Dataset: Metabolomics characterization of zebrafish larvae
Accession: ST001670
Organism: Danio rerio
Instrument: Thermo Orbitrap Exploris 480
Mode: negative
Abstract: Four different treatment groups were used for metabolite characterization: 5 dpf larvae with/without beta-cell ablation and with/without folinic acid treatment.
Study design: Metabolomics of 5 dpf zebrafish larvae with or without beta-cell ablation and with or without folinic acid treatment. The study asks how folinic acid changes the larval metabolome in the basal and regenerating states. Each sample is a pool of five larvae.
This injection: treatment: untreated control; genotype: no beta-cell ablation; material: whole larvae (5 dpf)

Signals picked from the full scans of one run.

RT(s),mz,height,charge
287,85.004,1.1e6,-
290,93.009,1.5e6,-
295,151.071,3.9e6,-
295,280.105,1.0e6,-
298,243.171,6.7e5,-
301,131.035,1.9e6,1
310,144.049,9.2e5,-
310,134.047,6.5e5,1
319,294.084,1.8e7,1
319,144.036,5.0e6,-
320,93.009,1.6e6,-
320,85.004,1.1e6,-
321,135.031,8.5e6,1
321,89.024,1.1e6,-
324,93.009,2.0e6,-
324,85.004,1.0e6,-
326,103.040,7.2e6,1
326,92.034,7.6e5,-
328,85.004,1.1e6,-
332,236.079,8.2e7,1
332,234.063,1.5e7,1
332,531.171,2.1e6,1
332,237.076,1.1e6,-
333,821.545,7.7e5,-
333,473.165,4.8e6,1
335,89.024,1.0e7,-
337,89.024,1.2e7,1
337,92.034,2.2e6,-
340,189.041,6.8e5,-
341,85.004,9.6e5,-
343,399.128,8.4e5,1
346,162.042,7.4e6,1
349,93.009,1.5e6,-
349,92.035,1.7e6,-
350,160.031,2.8e6,-
350,151.026,2.6e6,-
350,186.052,9.9e5,1
351,85.004,1.1e6,-
354,187.098,5.8e6,1
354,183.016,2.8e6,-
359,92.034,1.1e6,-
362,92.035,9.5e5,-
364,157.037,4.6e6,1
364,93.009,1.4e6,-
364,294.084,6.4e6,1
364,234.063,5.1e6,1
364,237.082,1.4e6,1
366,85.004,1.0e6,-
370,847.560,9.9e5,1
371,85.004,9.9e5,-
372,502.157,2.3e6,1
372,254.080,1.5e6,1
373,218.103,4.8e7,1
373,228.131,1.3e7,-
373,437.214,2.5e6,1
373,173.082,2.5e6,1
373,227.127,2.1e6,-
373,447.241,1.2e6,1
373,88.004,7.1e5,-
373,132.012,1.4e6,1
374,346.089,2.3e7,1
374,160.062,1.7e6,1
374,343.064,1.3e6,-
375,182.032,4.0e7,1
375,139.026,3.2e6,1
375,201.041,3.1e6,1
375,234.019,1.3e6,1
375,145.014,1.0e6,-
375,88.004,8.7e5,-
375,260.023,7.7e5,1
375,317.073,6.6e5,-
375,355.162,5.4e6,1
375,121.033,4.8e6,-
375,286.087,1.7e6,1
375,129.019,1.4e6,1
375,179.029,8.8e5,-
376,173.009,6.3e6,1
376,93.009,1.3e6,-
377,146.046,1.6e6,1
377,197.032,1.4e6,-
377,167.021,1.3e6,1
377,152.060,7.5e5,-
377,400.115,1.1e6,1
378,128.035,4.6e6,1
378,720.897,7.9e5,2
379,196.064,1.1e6,-
379,242.034,1.1e6,1
380,76.040,1.1e6,-
380,93.009,9.2e5,-
381,85.004,1.2e6,-
381,203.056,7.0e5,-
383,121.033,4.1e7,1
383,120.029,3.2e6,-
383,117.019,1.9e6,1
383,76.040,1.3e6,-
384,226.099,1.1e6,1
385,265.055,7.8e5,-
385,220.958,7.6e5,-
385,120.030,2.4e6,-
388,250.058,8.4e5,-
390,272.090,1.2e6,1
391,267.074,1.0e6,1
392,175.025,1.4e7,1
392,174.017,7.9e5,-
392,208.986,1.2e6,-
394,150.042,7.9e6,1
394,226.996,3.1e6,1
396,85.004,1.1e6,-
396,502.157,8.3e5,1
398,182.032,4.6e6,1
398,178.037,3.3e6,1
400,203.083,1.4e7,1
400,85.004,1.0e6,-
401,236.079,1.3e7,1
401,192.053,1.1e6,1
402,201.041,1.1e6,1
403,164.072,2.9e7,1
403,147.045,6.6e5,-
404,180.053,1.7e6,1
407,130.087,1.7e7,-
407,103.040,5.3e6,-
407,145.014,3.5e6,1
407,85.004,1.3e6,-
408,150.031,1.2e6,-
408,101.024,9.1e5,1
409,131.091,1.1e6,-
411,165.005,7.6e6,1
411,166.013,9.2e5,-
413,167.021,3.6e7,1
413,335.049,9.1e6,1
413,256.094,1.1e6,1
414,121.033,1.5e7,-
414,287.101,1.4e6,1
414,282.084,1.3e6,1
414,120.029,1.0e6,-
415,173.009,1.1e6,1
415,117.019,7.2e5,-
416,120.029,1.2e6,-
417,364.101,1.7e6,1
417,164.058,1.1e6,1
419,393.153,8.1e6,1
419,196.073,1.5e8,1
419,252.074,4.3e6,1
419,194.068,4.2e6,1
419,238.095,2.8e6,1
419,154.062,1.5e6,1
419,197.070,1.5e6,-
419,209.080,1.1e6,-
419,152.083,9.6e5,1
421,148.044,9.6e6,1
423,176.093,1.4e6,1
423,162.077,8.3e5,1
423,159.078,6.9e5,-
423,211.080,6.6e5,-
425,210.077,6.3e6,-
425,297.146,2.0e6,1
425,203.046,7.5e5,-
425,415.105,7.0e5,1
426,400.136,1.5e6,1
426,394.156,9.4e5,-
427,99.009,8.1e5,-
427,180.067,1.4e8,1
427,203.056,1.3e8,1
427,418.584,4.8e6,1
427,171.030,3.5e6,1
427,237.091,2.7e6,-
427,179.056,2.0e6,-
427,418.082,1.9e6,1
427,361.140,1.6e6,1
427,85.004,1.2e6,-
427,163.040,1.1e6,1
427,245.043,8.5e5,-
427,276.055,8.0e5,-
427,185.045,7.9e5,-
427,214.074,6.8e5,-
427,417.581,6.8e5,-
427,383.122,6.6e5,-
428,103.040,4.7e6,-
428,321.087,2.0e6,-
428,188.056,1.2e6,-
429,135.030,2.2e6,1
429,207.015,1.1e6,1
429,124.007,1.9e7,1
429,101.024,1.5e6,-
430,396.575,4.1e6,1
430,249.022,2.2e6,1
430,396.074,1.9e6,1
430,85.004,1.3e6,-
431,103.040,4.4e6,-
431,299.055,7.7e5,-
431,174.041,1.4e8,1
431,116.072,6.9e6,1
431,152.047,5.6e6,-
431,122.086,4.0e6,-
431,114.020,1.2e6,-
431,130.051,9.0e5,-
431,156.030,7.1e5,-
432,300.062,1.0e6,-
432,261.073,8.4e5,-
432,134.036,7.3e5,-
433,363.118,1.4e6,-
433,300.106,9.0e5,-
433,175.047,2.8e6,1
433,132.041,1.9e6,-
433,78.959,1.1e6,-
433,85.004,1.0e6,-
434,350.073,1.6e6,-
434,259.130,9.9e5,1
434,439.220,7.0e5,1
435,133.014,6.6e6,1
435,346.056,3.5e6,1
435,221.030,2.8e6,1
435,137.028,1.6e6,-
435,361.075,1.6e6,-
435,122.969,8.6e5,-
435,302.122,8.2e5,-
435,313.995,7.5e5,-
435,347.049,7.0e5,-
435,606.074,8.7e6,1
435,251.967,2.3e6,-
435,114.056,2.1e6,1
435,394.132,2.1e6,-
435,174.016,1.5e6,-
435,626.122,1.3e6,-
435,302.534,1.0e6,2
436,345.009,1.5e7,-
436,171.006,2.2e6,1
436,122.969,1.5e6,-
436,518.017,1.3e6,-
436,344.005,1.2e6,-
436,306.022,1.0e6,-
437,172.001,2.4e7,-
437,342.993,1.8e6,-
437,245.114,1.2e6,1
437,170.997,1.0e6,-
437,329.989,8.6e5,-
437,452.224,8.4e5,-
437,339.983,7.7e5,-
437,613.140,7.5e5,1
438,334.053,4.1e6,-
438,492.109,2.1e6,-
438,361.004,8.7e5,-
438,288.120,8.1e5,-
438,134.049,7.2e5,-
438,78.959,8.6e6,-
438,269.978,4.2e6,-
438,169.985,3.2e6,-
438,156.982,1.4e6,-
438,383.037,1.2e6,-
438,166.975,9.9e5,-
438,302.148,8.2e5,-
438,112.937,8.2e5,-
438,361.061,6.9e5,-
439,319.101,4.9e7,1
439,306.077,1.3e7,1
439,318.097,7.9e6,-
439,187.996,5.6e6,-
439,417.079,3.5e6,-
439,103.040,2.8e6,-
439,234.029,1.9e6,-
439,229.012,1.9e6,-
439,317.094,1.6e6,-
439,530.137,1.4e6,-
439,184.986,8.2e5,-
439,187.092,7.8e5,-
439,493.070,7.7e5,-
440,151.056,4.1e6,-
440,102.056,1.5e6,-
440,267.072,1.2e6,1
440,404.054,9.9e5,-
440,150.053,6.5e5,-
440,146.046,3.6e7,1
441,210.028,5.6e7,1
441,152.060,4.9e7,-
441,308.005,1.6e7,1
441,405.982,8.8e6,1
441,250.037,7.1e6,-
441,244.023,6.3e6,1
441,421.064,5.1e6,1
441,192.018,4.1e6,-
441,519.041,3.6e6,1
441,128.035,3.1e6,1
441,134.049,2.7e6,-
441,617.018,1.4e6,-
441,503.959,1.4e6,-
441,107.067,1.1e6,-
441,158.925,8.5e5,-
441,289.995,6.6e5,-
442,228.082,2.5e6,-
442,89.024,7.8e5,-
443,185.076,4.1e6,-
443,179.056,2.8e6,1
443,98.956,2.3e6,-
443,222.062,1.7e6,-
443,92.035,9.6e5,-
444,302.135,2.9e8,1
444,96.970,1.2e8,-
444,400.113,5.8e7,1
444,301.131,5.5e7,-
444,320.062,3.4e7,1
444,284.125,2.9e7,-
444,78.959,1.4e7,-
444,513.171,1.2e7,1
444,399.110,1.1e7,-
444,300.128,1.1e7,-
444,283.053,1.1e7,-
444,426.022,9.8e6,1
444,418.028,7.8e6,1
444,277.033,7.5e6,1
444,283.121,5.8e6,-
444,198.106,5.2e6,-
444,565.048,3.9e6,1
444,239.131,2.5e6,-
444,240.051,2.5e6,1
444,611.148,2.5e6,-
444,299.125,2.3e6,-
444,285.963,2.0e6,-
444,512.168,1.9e6,-
444,582.092,1.8e6,-
444,307.996,1.6e6,-
444,605.277,1.3e6,-
444,282.118,1.1e6,-
444,196.933,7.8e5,-
444,75.535,7.7e5,-
444,402.099,6.8e5,-
444,197.102,6.6e5,-
444,96.960,5.0e7,-
444,194.938,1.6e7,-
444,620.719,5.5e6,-
444,620.217,3.8e6,-
444,619.716,2.1e6,-
444,398.106,2.0e6,-
444,555.622,1.3e6,-
444,441.041,1.1e6,-
444,269.968,9.3e5,-
444,619.214,9.2e5,-
444,498.089,7.8e5,-
445,414.018,1.5e6,-
445,231.099,8.7e5,-
445,555.120,8.4e5,-
445,596.067,7.3e5,-
446,194.946,6.6e7,1
446,176.936,3.2e7,-
446,132.030,7.3e6,1
446,254.913,1.3e6,-
446,230.007,1.1e6,-
446,160.062,9.3e5,-
446,493.009,9.0e5,-
446,334.066,9.0e5,-
446,261.073,7.2e5,-
446,292.923,9.1e6,-
446,267.058,8.2e6,-
446,365.036,1.8e6,-
446,88.988,1.3e6,-
446,98.974,1.2e6,-
447,345.009,3.9e6,-
447,289.033,1.5e6,-
447,690.152,1.3e6,-
447,788.128,1.2e6,-
447,255.126,1.1e6,-
447,760.078,9.8e5,1
447,334.112,8.7e5,-
447,603.965,7.7e5,-
448,505.988,2.4e7,1
448,521.007,2.3e6,-
448,312.464,2.2e6,2
448,284.978,1.9e6,-
448,357.000,1.9e6,1
448,252.491,1.3e6,-
448,662.102,1.1e6,1
448,363.020,1.0e6,-
448,217.083,6.6e5,-
448,259.022,8.5e6,1
448,265.043,4.7e6,-
448,174.947,3.9e6,-
448,263.475,8.8e5,2
449,88.040,9.4e5,-
449,108.013,6.6e5,-
450,311.581,3.2e6,-
450,305.069,1.0e7,2
450,318.093,7.1e6,-
450,611.145,5.2e6,1
450,637.194,3.5e6,1
450,317.592,2.5e6,1
450,203.067,1.8e6,1
450,624.169,1.6e6,1
450,636.191,1.3e6,-
450,85.004,9.4e5,-
450,311.080,7.3e5,-
450,306.066,7.2e5,2
450,317.090,7.2e5,-
451,271.034,9.5e5,1
452,92.048,4.1e6,-
452,88.040,9.5e6,1
452,167.092,6.5e6,-
452,130.062,6.2e6,1
452,482.961,3.0e6,1
452,402.995,1.5e6,1
452,275.125,1.2e6,1
452,493.985,1.1e6,-
